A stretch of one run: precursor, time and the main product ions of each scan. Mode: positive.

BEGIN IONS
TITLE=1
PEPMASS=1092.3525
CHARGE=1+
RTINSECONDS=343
449.1302 8
448.1271 100
447.1347 1
446.1318 2
419.0883 2
393.0677 6
392.0648 97
390.0697 2
374.0545 5
350.0543 3
345.0152 7
336.0027 16
334.9944 2
278.9813 2
END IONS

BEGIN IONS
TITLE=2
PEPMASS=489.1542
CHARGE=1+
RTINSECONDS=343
449.1304 11
448.1274 81
419.0887 2
393.0677 11
392.0649 100
374.0547 6
350.0544 4
345.0154 10
336.0028 21
334.9947 3
293.9921 2
280.0491 2
278.9815 4
180.1013 2
END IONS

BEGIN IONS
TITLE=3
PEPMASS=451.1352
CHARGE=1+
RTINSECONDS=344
451.1349 15
395.0719 20
394.0696 100
393.0679 25
376.0594 6
352.0598 4
351.0560 2
347.0202 10
346.0186 4
339.0090 3
338.0070 21
337.0044 13
336.0008 4
280.9859 3
END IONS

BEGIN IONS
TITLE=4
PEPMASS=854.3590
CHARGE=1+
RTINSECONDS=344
658.2605 22
657.2573 100
628.2535 8
598.2394 5
597.2366 25
449.1301 5
448.1279 36
393.0703 7
392.0683 52
391.0700 24
363.0741 4
336.0028 6
335.0078 9
307.0127 12
END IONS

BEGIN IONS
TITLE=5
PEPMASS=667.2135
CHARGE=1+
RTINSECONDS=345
667.2112 11
470.1114 2
449.1311 14
448.1280 100
393.0684 11
392.0654 94
374.0552 3
350.0547 2
345.0156 4
336.0029 13
312.0478 3
311.0427 4
163.0236 14
119.0854 4
END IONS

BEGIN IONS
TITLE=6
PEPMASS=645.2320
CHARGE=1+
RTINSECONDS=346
449.1308 13
448.1278 100
419.0886 2
393.0682 9
392.0653 90
391.0662 1
374.0548 4
363.0244 1
350.0545 3
345.0156 5
336.0031 14
334.9942 2
280.0494 1
278.9812 2
END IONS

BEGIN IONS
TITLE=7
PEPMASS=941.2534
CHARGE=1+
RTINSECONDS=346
449.1305 14
448.1275 100
447.1270 2
419.0880 2
393.0678 11
392.0650 96
390.0701 1
374.0547 4
350.0544 2
345.0155 6
337.0058 1
336.0029 16
334.9943 2
278.9815 2
END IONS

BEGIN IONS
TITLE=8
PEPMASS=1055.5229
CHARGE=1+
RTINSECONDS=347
1055.5205 7
859.4211 2
858.4149 2
662.3186 2
449.1306 11
448.1276 100
446.1319 2
419.0887 1
393.0679 8
392.0651 82
390.0699 1
374.0549 3
345.0152 3
336.0029 10
END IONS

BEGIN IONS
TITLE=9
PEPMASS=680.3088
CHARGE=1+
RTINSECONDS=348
680.3074 34
637.2916 22
610.2620 14
609.2596 76
466.1337 16
465.1308 100
448.1276 12
440.1873 12
438.1436 22
421.1398 16
419.1746 20
412.1557 38
364.0714 13
288.0514 11
END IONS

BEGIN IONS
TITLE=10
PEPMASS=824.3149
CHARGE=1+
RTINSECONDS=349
489.1555 1
449.1308 14
448.1277 99
419.0888 2
393.0681 11
392.0652 100
391.0655 1
390.0702 1
374.0550 4
350.0547 2
345.0154 5
336.0031 14
334.9954 2
278.9816 2
END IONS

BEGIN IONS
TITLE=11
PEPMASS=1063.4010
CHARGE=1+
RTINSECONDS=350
449.1306 3
448.1274 20
420.1774 12
419.1742 100
393.0681 2
392.0651 19
363.1116 3
362.1030 1
345.0155 1
336.0029 3
END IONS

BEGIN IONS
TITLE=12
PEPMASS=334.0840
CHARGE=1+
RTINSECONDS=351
334.0821 48
311.0681 21
294.0602 9
293.9925 16
293.0575 100
292.9872 8
289.0553 5
288.0521 73
271.0446 5
270.0417 67
265.9979 5
252.0302 7
176.9842 5
158.9735 9
END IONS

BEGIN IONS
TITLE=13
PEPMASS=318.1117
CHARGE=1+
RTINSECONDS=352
318.1132 6
313.1066 3
295.0958 27
290.0906 27
277.0855 5
273.0833 7
272.0801 100
254.0692 12
236.0575 5
229.0739 3
161.0957 5
133.1010 4
123.0438 10
119.0854 3
END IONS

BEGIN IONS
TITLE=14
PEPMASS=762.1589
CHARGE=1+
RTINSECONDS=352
717.1572 22
716.1539 100
674.1432 38
565.0552 40
539.0775 26
537.0593 13
521.0660 17
513.0605 11
448.1278 53
447.1193 21
419.1267 11
393.0668 12
392.0652 75
336.0034 14
END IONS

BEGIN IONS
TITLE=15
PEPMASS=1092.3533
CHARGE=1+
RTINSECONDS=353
449.1304 10
448.1274 100
447.1348 1
446.1322 2
419.0887 2
393.0678 8
392.0650 88
390.0696 2
374.0547 4
350.0544 2
345.0154 6
336.0028 14
334.9945 2
278.9815 2
END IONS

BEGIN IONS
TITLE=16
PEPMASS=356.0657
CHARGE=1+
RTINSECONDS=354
329.0732 8
328.0706 87
295.0242 13
281.9928 4
273.0107 4
272.0084 60
258.9770 3
255.0004 7
253.9977 100
240.9662 21
235.9872 16
230.9818 7
226.9506 23
212.9713 17
END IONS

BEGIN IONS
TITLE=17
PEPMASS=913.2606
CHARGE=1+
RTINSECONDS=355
717.1562 9
716.1536 55
698.1429 4
674.1426 13
539.0760 7
521.0651 4
449.1311 11
448.1277 90
447.1205 8
393.0681 11
392.0653 100
374.0549 4
345.0156 6
336.0031 16
END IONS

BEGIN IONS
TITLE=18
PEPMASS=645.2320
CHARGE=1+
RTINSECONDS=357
449.1307 14
448.1278 100
419.0890 2
393.0682 9
392.0653 89
391.0644 1
374.0547 5
350.0544 2
345.0158 5
337.0062 1
336.0030 14
334.9953 2
280.0491 1
278.9817 2
END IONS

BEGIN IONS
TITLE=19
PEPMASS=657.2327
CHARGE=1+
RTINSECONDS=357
657.2327 4
461.1343 2
460.1277 5
449.1309 13
448.1277 100
405.0723 2
393.0681 10
392.0652 97
391.0603 2
374.0550 4
350.0542 2
345.0156 5
336.0030 13
334.9948 2
END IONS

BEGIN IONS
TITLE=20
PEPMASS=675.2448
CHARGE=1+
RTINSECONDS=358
479.1420 13
478.1383 92
449.1312 12
448.1278 100
446.1121 25
422.0747 12
421.0678 45
419.0883 10
407.0522 47
394.0570 24
393.0682 12
392.0651 100
390.0491 22
336.0027 14
END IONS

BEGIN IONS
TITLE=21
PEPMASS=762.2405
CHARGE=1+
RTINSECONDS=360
716.1542 4
565.0543 2
449.1304 12
448.1277 71
393.0680 12
392.0652 100
374.0548 4
350.0553 2
345.0159 6
337.0055 2
336.0030 16
334.9952 2
278.9810 2
70.0650 3
END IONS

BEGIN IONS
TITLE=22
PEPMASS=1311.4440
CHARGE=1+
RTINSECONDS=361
668.2163 5
667.2136 32
470.1107 2
449.1303 11
448.1276 97
446.1320 2
419.0892 2
393.0680 10
392.0651 100
390.0697 2
374.0549 3
345.0153 4
336.0028 11
163.0235 9
END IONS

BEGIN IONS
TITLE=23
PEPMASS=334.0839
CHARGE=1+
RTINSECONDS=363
334.0819 51
311.0679 23
294.0602 8
293.9927 4
293.0574 100
289.0546 6
288.0521 80
271.0445 5
270.0416 72
252.0301 8
176.9841 5
158.9735 10
150.0628 7
149.0594 7
END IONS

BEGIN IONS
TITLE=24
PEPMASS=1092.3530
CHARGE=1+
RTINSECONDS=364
449.1307 9
448.1276 73
419.0884 2
393.0678 11
392.0651 100
391.0697 1
390.0709 2
374.0548 5
363.0267 1
350.0547 3
345.0154 8
336.0029 19
334.9947 3
278.9816 2
END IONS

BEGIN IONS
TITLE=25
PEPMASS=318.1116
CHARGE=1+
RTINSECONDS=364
318.1128 6
313.1063 4
295.0958 29
290.0905 30
277.0852 5
273.0833 6
272.0800 100
254.0690 12
236.0574 3
229.0745 3
123.0438 3
121.0646 3
106.0860 7
88.0756 3
END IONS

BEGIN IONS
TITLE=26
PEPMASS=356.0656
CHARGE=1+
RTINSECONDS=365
329.0734 8
328.0707 84
295.0242 13
281.9928 4
273.0117 4
272.0085 57
258.9769 3
255.0005 7
253.9979 100
240.9663 22
235.9873 16
230.9820 8
226.9507 23
212.9715 15
END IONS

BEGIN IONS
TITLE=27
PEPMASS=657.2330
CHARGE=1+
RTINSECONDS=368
657.2354 2
460.1295 3
449.1309 10
448.1278 74
419.0886 2
405.0725 2
393.0685 10
392.0653 100
374.0544 4
345.0162 6
336.0032 13
157.1008 5
129.0695 2
105.0332 2
END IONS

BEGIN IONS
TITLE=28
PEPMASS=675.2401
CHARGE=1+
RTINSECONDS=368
479.1405 9
478.1382 55
449.1301 9
448.1279 76
447.1192 13
446.1122 20
422.0737 8
421.0673 24
407.0524 25
394.0567 11
393.0675 10
392.0652 100
390.0494 15
336.0041 17
END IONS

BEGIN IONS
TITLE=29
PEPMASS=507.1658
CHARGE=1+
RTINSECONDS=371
449.1303 6
448.1276 62
447.2353 2
419.0879 2
393.0682 10
392.0653 100
374.0544 6
350.0546 5
345.0157 9
336.0025 20
305.1736 2
203.1056 13
95.0853 4
93.0699 2
END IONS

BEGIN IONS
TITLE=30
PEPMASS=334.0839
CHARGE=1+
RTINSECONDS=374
334.0827 46
312.0706 2
311.0679 23
294.0602 10
293.9921 2
293.0574 100
289.0547 6
288.0521 82
271.0443 5
270.0416 73
252.0302 7
224.0367 2
176.9841 5
158.9735 10
END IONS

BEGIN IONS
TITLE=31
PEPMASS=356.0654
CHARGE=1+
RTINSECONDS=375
329.0729 7
328.0706 77
295.0242 13
281.9933 4
273.0109 4
272.0085 57
258.9767 4
255.0008 6
253.9978 100
240.9662 20
235.9871 18
230.9819 8
226.9506 25
212.9713 17
END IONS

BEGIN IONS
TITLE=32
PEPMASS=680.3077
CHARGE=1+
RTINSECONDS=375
680.3102 22
637.2905 20
610.2617 11
609.2593 63
466.1329 11
465.1304 100
442.2025 11
440.1881 12
438.1428 18
421.1405 13
412.1554 33
364.0704 13
288.0518 11
270.0415 10
END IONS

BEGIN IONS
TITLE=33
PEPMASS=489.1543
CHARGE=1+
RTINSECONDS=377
449.1306 7
448.1275 45
419.0886 2
393.0679 12
392.0650 100
391.0559 2
374.0546 6
350.0545 5
345.0155 11
337.0055 2
336.0029 24
334.9943 4
293.9926 2
278.9816 4
END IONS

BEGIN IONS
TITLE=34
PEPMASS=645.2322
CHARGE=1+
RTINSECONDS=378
449.1307 8
448.1278 71
419.0883 2
393.0682 10
392.0654 100
374.0542 5
363.0256 1
350.0551 2
345.0160 7
337.0062 1
336.0031 18
334.9949 3
278.9818 2
70.0651 2
END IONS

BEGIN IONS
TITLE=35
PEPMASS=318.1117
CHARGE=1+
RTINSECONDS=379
318.1128 7
313.1064 4
296.0986 3
295.0956 31
290.0903 29
277.0848 7
273.0834 6
272.0798 100
254.0689 11
236.0574 4
229.0743 4
121.0644 3
106.0862 3
88.0755 2
END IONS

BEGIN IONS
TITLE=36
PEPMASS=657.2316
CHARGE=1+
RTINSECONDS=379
657.2368 3
460.1263 4
449.1316 10
448.1277 76
445.1046 2
419.0882 2
393.0683 9
392.0653 100
374.0556 4
350.0559 2
345.0152 5
337.0054 2
336.0030 15
334.9955 2
END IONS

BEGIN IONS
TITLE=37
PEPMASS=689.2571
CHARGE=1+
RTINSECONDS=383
492.1542 36
461.1346 10
460.1281 12
449.1310 9
448.1279 62
436.0917 15
406.0802 11
405.0723 12
404.0653 23
393.0678 11
392.0653 100
350.0184 9
348.0025 13
336.0031 15
END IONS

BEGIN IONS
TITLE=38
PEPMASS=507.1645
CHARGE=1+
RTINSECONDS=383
449.1327 10
448.1277 59
419.0874 2
393.0706 12
392.0654 100
391.0558 2
374.0555 3
345.0153 7
336.0028 20
278.9832 3
223.1325 2
220.1300 18
120.0814 2
95.0854 2
END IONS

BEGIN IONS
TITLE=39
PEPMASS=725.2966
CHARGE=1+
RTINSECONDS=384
570.2195 2
569.2176 12
529.1932 18
528.1906 100
527.1975 1
495.1575 3
472.1300 3
439.0956 2
435.1326 2
430.1187 2
334.1083 3
END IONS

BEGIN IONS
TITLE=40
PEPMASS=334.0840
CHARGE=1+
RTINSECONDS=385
334.0830 41
312.0711 3
311.0682 23
294.0605 9
293.0576 100
289.0554 7
288.0522 87
287.0549 2
271.0444 5
270.0417 78
252.0304 10
224.0367 2
176.9841 6
158.9736 11
END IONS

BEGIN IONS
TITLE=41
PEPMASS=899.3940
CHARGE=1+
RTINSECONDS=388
899.3933 13
681.3098 14
680.3088 53
637.2898 20
610.2630 16
609.2593 83
465.1307 100
448.1266 14
442.2007 10
440.1885 12
438.1436 22
421.1403 14
412.1559 41
364.0709 12
END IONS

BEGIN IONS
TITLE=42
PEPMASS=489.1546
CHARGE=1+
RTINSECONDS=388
449.1307 7
448.1276 51
419.0887 2
393.0679 12
392.0651 100
391.0559 2
374.0546 7
350.0546 5
345.0155 11
337.0059 2
336.0029 26
334.9943 4
278.9816 4
180.1014 2
END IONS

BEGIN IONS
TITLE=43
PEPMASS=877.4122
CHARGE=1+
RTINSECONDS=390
681.3100 18
680.3071 79
662.2985 19
637.2881 24
609.2601 83
607.2465 25
483.2047 29
465.1299 99
448.1275 87
438.1436 94
412.1569 25
392.0646 100
364.0700 34
336.0760 17
END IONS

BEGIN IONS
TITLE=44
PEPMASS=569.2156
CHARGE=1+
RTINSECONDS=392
569.2163 12
546.2004 1
529.1935 18
528.1904 100
495.1550 3
472.1276 3
454.1166 2
439.0933 2
435.1323 3
430.1172 3
372.0385 1
371.0309 1
349.0945 1
334.1093 4
END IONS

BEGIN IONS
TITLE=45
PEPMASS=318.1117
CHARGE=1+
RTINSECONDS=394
318.1124 7
313.1062 4
296.0988 3
295.0957 32
290.0904 29
277.0853 6
273.0834 6
272.0799 100
254.0688 12
236.0577 4
229.0742 3
211.0636 2
123.0437 2
121.0648 2
END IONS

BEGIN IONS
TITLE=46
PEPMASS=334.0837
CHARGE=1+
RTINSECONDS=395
334.0830 46
312.0706 3
311.0679 25
294.0600 9
293.0573 100
289.0548 6
288.0520 86
287.0560 4
271.0442 5
270.0415 75
252.0299 9
181.9894 3
176.9839 5
158.9734 10
END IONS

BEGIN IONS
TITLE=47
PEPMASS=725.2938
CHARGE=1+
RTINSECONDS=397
570.2199 2
569.2149 11
529.1938 16
528.1902 100
495.1546 4
472.1287 3
454.1159 2
439.0948 2
435.1313 3
430.1178 3
334.1091 5
END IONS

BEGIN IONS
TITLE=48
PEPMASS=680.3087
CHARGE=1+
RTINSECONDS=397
680.3093 17
637.2905 16
610.2625 10
609.2596 46
466.1334 13
465.1304 100
440.1874 12
438.1425 16
421.1405 15
412.1557 32
364.0705 12
336.0754 10
288.0519 10
270.0415 12
END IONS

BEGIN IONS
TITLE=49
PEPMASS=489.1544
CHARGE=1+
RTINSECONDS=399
449.1310 7
448.1277 47
419.0894 2
393.0681 11
392.0652 100
391.0569 3
374.0551 6
350.0547 4
345.0157 10
337.0057 2
336.0030 22
334.9945 4
278.9816 4
180.1014 2
END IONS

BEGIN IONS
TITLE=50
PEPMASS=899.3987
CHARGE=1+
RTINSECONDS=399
681.3130 9
680.3083 44
637.2913 26
610.2641 17
609.2595 85
466.1335 12
465.1306 100
447.1172 10
442.2023 9
440.1880 15
438.1432 20
421.1410 14
412.1559 43
364.0707 9
END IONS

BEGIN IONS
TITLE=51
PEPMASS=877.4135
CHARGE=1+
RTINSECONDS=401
680.3099 60
662.2991 30
637.2864 21
609.2592 63
607.2433 25
483.2046 20
465.1305 97
448.1275 77
438.1443 59
421.1407 21
412.1535 27
392.0649 100
364.0706 37
336.0746 22
END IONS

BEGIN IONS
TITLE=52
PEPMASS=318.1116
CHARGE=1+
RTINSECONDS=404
318.1128 9
313.1065 5
296.0984 3
295.0956 35
290.0904 29
277.0853 7
273.0835 7
272.0799 100
262.1429 4
254.0691 12
236.0571 4
229.0739 3
211.0630 2
121.0645 2
END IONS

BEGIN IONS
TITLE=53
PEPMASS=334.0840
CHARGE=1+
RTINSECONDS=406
334.0833 46
311.0681 26
294.0605 9
293.0575 100
289.0548 6
288.0521 74
287.0551 4
271.0441 6
270.0417 66
257.0795 2
252.0304 7
181.9893 2
176.9841 5
158.9735 10
END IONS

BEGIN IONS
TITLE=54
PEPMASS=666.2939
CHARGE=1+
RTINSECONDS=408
666.2935 46
623.2767 25
596.2484 19
595.2450 100
465.1309 13
452.1187 10
451.1150 89
448.1273 13
426.1712 12
424.1276 25
407.1247 13
398.1402 34
288.0515 10
270.0408 10
END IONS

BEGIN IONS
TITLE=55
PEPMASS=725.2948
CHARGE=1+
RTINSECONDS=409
570.2178 3
569.2166 13
529.1937 21
528.1906 100
495.1539 3
472.1289 3
454.1187 2
435.1327 4
430.1170 2
375.0626 2
334.1095 3
133.0857 2
89.0594 4
71.0855 2
END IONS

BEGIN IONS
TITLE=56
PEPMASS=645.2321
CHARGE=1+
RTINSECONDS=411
449.1308 10
448.1279 81
419.0885 2
393.0683 10
392.0654 100
391.0684 1
374.0545 4
350.0559 2
345.0154 5
337.0056 1
336.0033 15
334.9938 2
278.9815 2
89.0592 1
END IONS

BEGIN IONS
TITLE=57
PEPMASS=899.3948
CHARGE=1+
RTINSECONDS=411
899.3929 17
681.3110 17
680.3085 76
637.2913 27
610.2637 20
609.2597 100
466.1335 10
465.1305 82
448.1268 11
442.2030 11
438.1432 23
421.1418 12
412.1555 36
364.0702 12
END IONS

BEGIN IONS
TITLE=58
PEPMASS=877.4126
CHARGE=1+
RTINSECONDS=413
681.3113 22
680.3085 88
662.2995 43
637.2903 21
609.2596 75
607.2456 23
483.2057 27
465.1304 100
448.1273 95
438.1435 73
421.1405 18
412.1556 33
392.0646 91
364.0699 34
END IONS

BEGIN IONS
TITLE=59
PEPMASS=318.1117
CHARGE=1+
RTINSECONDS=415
318.1117 9
313.1065 5
296.0988 3
295.0957 34
290.0903 31
277.0849 8
273.0833 6
272.0799 100
254.0688 12
236.0570 4
229.0738 4
211.0636 2
121.0645 3
60.0446 2
END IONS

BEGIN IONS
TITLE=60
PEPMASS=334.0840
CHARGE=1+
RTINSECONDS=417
334.0833 46
312.0716 2
311.0681 25
310.0716 2
294.0605 10
293.0574 100
289.0549 6
288.0521 83
287.0555 6
271.0449 5
270.0416 72
252.0304 8
176.9840 6
158.9735 11
END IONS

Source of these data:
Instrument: Q Exactive
Study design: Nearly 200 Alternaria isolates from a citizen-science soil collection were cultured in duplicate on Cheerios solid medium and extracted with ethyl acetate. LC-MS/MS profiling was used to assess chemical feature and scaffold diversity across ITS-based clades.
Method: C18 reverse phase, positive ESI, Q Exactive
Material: altertoxin II
Extract: ethyl acetate
Run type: standard
Project: Chemical and Genetic Fungal Diversity
Keywords: LCMS, ALTERNARIA
